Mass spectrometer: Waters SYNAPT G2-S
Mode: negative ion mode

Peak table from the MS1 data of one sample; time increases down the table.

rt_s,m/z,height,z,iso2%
1225,116.976,1.6e2,-,-
1226,59.017,1.4e2,-,-
1228,218.007,1.2e2,-,-
1229,145.052,1.1e2,-,-
1232,223.030,1.2e2,-,-
1232,232.925,1.7e2,-,-
1232,218.007,1.2e2,-,-
1232,284.267,1.0e2,-,-
1233,154.949,1.8e2,-,-
1234,201.027,8.8e1,-,-
1234,391.280,1.0e2,-,-
1235,232.925,1.8e2,-,-
1236,82.957,1.8e2,-,-
1236,201.026,7.8e1,-,-
1237,223.030,1.4e2,-,-
1239,218.006,1.6e2,-,-
1239,174.994,1.1e2,-,-
1239,223.029,9.0e1,-,-
1241,59.017,1.6e2,-,-
1242,59.017,1.4e2,-,-
1242,116.975,1.5e2,-,-
1243,223.031,1.4e2,-,-
1246,284.267,1.2e2,-,-
1246,84.953,1.0e2,-,-
1246,223.027,8.1e1,-,-
1248,218.008,1.6e2,-,-
1249,173.017,1.3e2,-,-
1250,183.068,1.2e2,-,-
1250,201.027,1.5e2,-,-
1251,232.928,1.4e2,-,-
1251,284.266,8.6e1,-,-
1251,92.932,8.7e1,-,-
1251,451.302,1.7e2,-,-
1253,232.926,1.7e2,-,-
1254,116.976,1.8e2,-,-
1254,232.976,1.4e2,-,-
1254,284.268,1.5e2,-,-
1254,183.068,1.8e2,-,-
1258,1168.180,1.2e2,-,-
1258,218.010,1.7e2,-,-
